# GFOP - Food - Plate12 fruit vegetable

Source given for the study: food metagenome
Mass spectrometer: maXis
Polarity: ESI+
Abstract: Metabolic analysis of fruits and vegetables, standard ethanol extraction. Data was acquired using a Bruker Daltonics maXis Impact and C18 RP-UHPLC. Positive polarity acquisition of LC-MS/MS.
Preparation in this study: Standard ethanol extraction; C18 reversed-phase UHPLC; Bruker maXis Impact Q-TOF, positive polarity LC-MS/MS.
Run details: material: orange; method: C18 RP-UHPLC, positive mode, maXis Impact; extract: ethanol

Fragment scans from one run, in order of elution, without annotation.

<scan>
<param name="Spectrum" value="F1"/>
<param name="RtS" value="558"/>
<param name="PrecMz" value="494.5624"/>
<Mz>494.5649 492.5426</Mz>
<rel>100 8</rel>
</scan>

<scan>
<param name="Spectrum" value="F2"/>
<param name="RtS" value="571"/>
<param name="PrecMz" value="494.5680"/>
<Mz>494.5655 492.5523</Mz>
<rel>100 11</rel>
</scan>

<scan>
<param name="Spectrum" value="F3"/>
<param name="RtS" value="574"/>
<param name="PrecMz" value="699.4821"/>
<Mz>699.4774 599.5060 601.5154 575.5058 600.5098 603.5377 576.5107 602.5167 123.1174 598.4800</Mz>
<rel>100 14 12 9 8 8 8 6 5 5</rel>
</scan>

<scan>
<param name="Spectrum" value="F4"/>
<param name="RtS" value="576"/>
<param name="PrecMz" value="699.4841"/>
<Mz>384.3270 401.3532 665.6014 699.4781 385.3303 599.5012 355.2996 666.6097 402.3593 386.3267 600.5102 576.5110 696.4620 602.5262</Mz>
<rel>100 56 47 44 24 15 12 12 10 9 7 6 5 5</rel>
</scan>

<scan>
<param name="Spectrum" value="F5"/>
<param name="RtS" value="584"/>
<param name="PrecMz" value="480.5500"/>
<Mz>480.5511 228.2685</Mz>
<rel>100 3</rel>
</scan>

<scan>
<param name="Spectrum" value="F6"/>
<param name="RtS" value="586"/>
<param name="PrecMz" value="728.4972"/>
<Mz>728.4953 599.4997 600.5104 552.5049 553.5052 280.2642 601.5112 591.4565 263.2337 603.5350 570.5124 337.1062 337.2699 724.7877</Mz>
<rel>100 38 15 14 11 10 9 8 8 7 7 7 6 6</rel>
</scan>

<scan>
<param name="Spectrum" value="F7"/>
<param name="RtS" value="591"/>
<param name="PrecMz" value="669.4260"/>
<Mz>669.4285 575.5074 667.4055 646.4214 541.3783 263.2320 573.4882 203.1230</Mz>
<rel>100 24 12 9 7 5 5 4</rel>
</scan>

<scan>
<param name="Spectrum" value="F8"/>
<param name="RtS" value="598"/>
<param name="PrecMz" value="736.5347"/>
<Mz>736.5343 554.5101 282.2792 482.3125 572.5250 555.5191 300.2886 184.0732 117.0912 536.5074 175.1322 115.0775 611.4575</Mz>
<rel>100 3 1 1 1 1 1 1 1 1 1 1 1</rel>
</scan>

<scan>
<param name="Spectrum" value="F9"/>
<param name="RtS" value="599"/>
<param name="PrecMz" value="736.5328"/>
<Mz>736.5345 184.0751 282.2816 117.0896 554.5175 611.4618 482.3161 108.0840 306.2738 157.1211 555.5164</Mz>
<rel>100 2 1 1 1 1 1 1 1 1 1</rel>
</scan>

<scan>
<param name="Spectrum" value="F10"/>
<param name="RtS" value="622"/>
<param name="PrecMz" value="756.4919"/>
<Mz>184.0733 531.4046 756.4905 631.5669 532.4059 632.5724 631.4976 291.1971 263.2364 613.4835 185.0755 277.2174 627.4564 183.0404</Mz>
<rel>100 69 59 24 23 10 10 7 6 6 6 6 5 4</rel>
</scan>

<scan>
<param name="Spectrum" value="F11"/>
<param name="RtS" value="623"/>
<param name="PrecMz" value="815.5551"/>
<Mz>815.5596 184.0738 812.5337 813.5542 117.0918 687.6250 313.2740 811.5519 688.6208 631.5699 337.1051 505.3358 185.0781 629.5664</Mz>
<rel>100 33 7 4 3 3 3 3 3 3 2 2 2 2</rel>
</scan>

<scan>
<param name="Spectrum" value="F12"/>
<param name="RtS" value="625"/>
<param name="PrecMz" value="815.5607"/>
<Mz>815.5581 184.0733 812.6242 687.6257 337.1039 631.5638 632.5716 812.5576 505.3277 688.6215 185.0784 679.4509</Mz>
<rel>100 45 7 6 6 6 4 4 4 4 4 3</rel>
</scan>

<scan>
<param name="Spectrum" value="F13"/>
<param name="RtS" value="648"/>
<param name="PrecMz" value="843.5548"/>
<Mz>843.5549 475.2891 417.2508 533.3332 649.4123 591.3688 203.1296 820.5491 841.0712 200.1216 841.5765 823.5322 341.1925 765.4995</Mz>
<rel>100 5 4 4 4 3 3 2 2 2 2 2 1 1</rel>
</scan>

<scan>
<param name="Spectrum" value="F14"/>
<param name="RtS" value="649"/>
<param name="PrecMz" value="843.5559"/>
<Mz>843.5553 337.2753 338.2790 600.5039 649.4142 533.3342 599.4966 475.2864 417.2479 87.0430 707.4583 157.1231 200.1211 841.0819</Mz>
<rel>100 7 5 3 3 3 2 2 2 2 2 2 2 2</rel>
</scan>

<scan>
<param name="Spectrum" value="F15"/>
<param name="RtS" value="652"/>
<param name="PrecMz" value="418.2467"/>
<Mz>151.0750 416.3644 150.0672 191.1071 152.0818 177.0902 164.0816 205.1237 389.0865 153.0826 123.0823</Mz>
<rel>100 36 17 17 12 4 3 3 3 2 2</rel>
</scan>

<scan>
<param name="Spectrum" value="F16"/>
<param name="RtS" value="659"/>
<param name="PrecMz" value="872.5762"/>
<Mz>872.5764 649.4168 707.4553 870.6057 591.3723 765.4992 475.2888 533.3327 417.2436 849.5677 200.1214 650.4151 87.0443 203.1281</Mz>
<rel>100 4 3 3 3 3 3 2 2 2 2 2 2 2</rel>
</scan>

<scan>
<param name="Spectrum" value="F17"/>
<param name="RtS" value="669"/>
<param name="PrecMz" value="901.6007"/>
<Mz>901.5970 87.0443 765.4939 591.3678 417.2447 533.3295 200.1210 899.1057 707.4467 592.3788 766.5143 157.1216 823.5365 649.4125</Mz>
<rel>100 4 4 3 3 3 3 3 2 2 2 2 2 2</rel>
</scan>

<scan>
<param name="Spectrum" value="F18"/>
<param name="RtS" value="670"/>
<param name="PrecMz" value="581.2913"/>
<Mz>452.3628 579.3525 453.3669 429.3746 165.0926 133.1013 262.2477 452.3061 186.0642</Mz>
<rel>100 31 23 4 4 4 3 3 3</rel>
</scan>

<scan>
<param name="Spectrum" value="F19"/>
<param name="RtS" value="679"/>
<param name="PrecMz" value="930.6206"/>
<Mz>930.6176 591.3695 417.2419 928.6481 707.4553 533.3252 650.4152 928.1385 649.4174 117.0897 475.2891 157.1210 881.5718 200.1226</Mz>
<rel>100 3 3 3 3 3 2 2 2 2 2 2 2 2</rel>
</scan>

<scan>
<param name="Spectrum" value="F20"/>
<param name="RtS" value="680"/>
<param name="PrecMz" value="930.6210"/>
<Mz>930.6179 649.4133 765.5000 928.1296 87.0447 533.3256 591.3785 475.2866 707.4692 928.6460 417.2484 200.1209 823.5427 534.3337</Mz>
<rel>100 6 5 4 4 3 3 3 3 3 2 2 2 2</rel>
</scan>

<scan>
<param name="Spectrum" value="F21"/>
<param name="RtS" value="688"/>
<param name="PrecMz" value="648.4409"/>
<Mz>648.4408 337.1024 505.3327 338.1115</Mz>
<rel>100 8 3 3</rel>
</scan>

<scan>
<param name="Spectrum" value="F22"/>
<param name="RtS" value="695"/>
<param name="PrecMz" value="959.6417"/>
<Mz>959.6395 591.3724 649.4205 475.2857 650.4167 765.5135</Mz>
<rel>100 6 4 3 3 3</rel>
</scan>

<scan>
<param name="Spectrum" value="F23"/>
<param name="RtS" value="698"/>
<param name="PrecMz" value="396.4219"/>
<Mz>396.4209 147.1170 365.0605 161.1355</Mz>
<rel>100 5 5 4</rel>
</scan>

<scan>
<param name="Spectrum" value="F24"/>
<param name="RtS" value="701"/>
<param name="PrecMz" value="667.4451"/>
<Mz>667.4472 651.7763 651.4379 613.5040 665.5411</Mz>
<rel>100 5 5 5 5</rel>
</scan>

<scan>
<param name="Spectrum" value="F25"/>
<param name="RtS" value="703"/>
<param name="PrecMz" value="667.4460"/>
<Mz>667.4482 652.1064 651.7634 651.4274 409.2757 475.2809</Mz>
<rel>100 7 5 4 3 3</rel>
</scan>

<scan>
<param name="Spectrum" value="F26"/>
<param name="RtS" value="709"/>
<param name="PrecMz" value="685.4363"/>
<Mz>685.4360 685.2169</Mz>
<rel>100 1</rel>
</scan>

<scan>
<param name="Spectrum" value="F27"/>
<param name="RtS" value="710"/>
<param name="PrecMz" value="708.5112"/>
<Mz>663.4555 607.3896 551.3281 495.2677 608.3951 664.4570 552.3314 496.2711 439.2093 609.4021 665.4591 553.3314 440.2079 705.4615</Mz>
<rel>100 92 89 63 50 48 41 22 11 11 10 8 7 5</rel>
</scan>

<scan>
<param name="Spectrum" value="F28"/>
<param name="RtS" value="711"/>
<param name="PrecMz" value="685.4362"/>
<Mz>685.4363</Mz>
<rel>100</rel>
</scan>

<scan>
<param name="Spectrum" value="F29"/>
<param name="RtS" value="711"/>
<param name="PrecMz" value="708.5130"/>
<Mz>551.3291 607.3918 663.4543 495.2668 608.3951 664.4590 552.3336 496.2705 439.2039 553.3339 665.4604 609.3948 663.3647 708.5079</Mz>
<rel>100 96 90 75 48 43 40 20 10 10 8 6 4 4</rel>
</scan>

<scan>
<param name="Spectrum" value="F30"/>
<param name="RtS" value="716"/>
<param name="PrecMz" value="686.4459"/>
<Mz>686.4488 670.7875 475.2923 539.8453 671.1108 683.3890 394.2466 417.2476</Mz>
<rel>100 4 4 3 3 3 3 2</rel>
</scan>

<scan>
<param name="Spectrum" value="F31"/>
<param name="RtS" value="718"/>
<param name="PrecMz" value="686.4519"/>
<Mz>686.4492 671.4506 394.2425 559.5220 671.1166 670.7812 481.8002 684.4382</Mz>
<rel>100 6 4 4 4 3 3 2</rel>
</scan>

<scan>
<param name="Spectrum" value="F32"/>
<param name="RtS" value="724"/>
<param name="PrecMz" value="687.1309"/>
<Mz>687.1339 685.4369 670.7872 671.1170 615.4948 380.2494 616.5035 438.2879 510.3178 685.3664 684.4348 389.2512</Mz>
<rel>100 22 6 5 5 5 4 3 3 3 3 2</rel>
</scan>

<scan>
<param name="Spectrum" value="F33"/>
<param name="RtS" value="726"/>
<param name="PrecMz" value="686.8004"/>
<Mz>686.7990 467.3158 313.1927 683.4323</Mz>
<rel>100 4 4 3</rel>
</scan>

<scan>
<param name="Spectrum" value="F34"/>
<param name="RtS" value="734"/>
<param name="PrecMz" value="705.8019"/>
<Mz>705.7982 690.4683 641.5106 690.8038 510.3322 690.1317</Mz>
<rel>100 11 8 6 5 4</rel>
</scan>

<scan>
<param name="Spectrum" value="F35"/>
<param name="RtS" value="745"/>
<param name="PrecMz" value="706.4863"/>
<Mz>706.4816 706.1460 706.8194 705.4580 705.7936 706.9301 706.5595</Mz>
<rel>100 67 64 18 13 4 4</rel>
</scan>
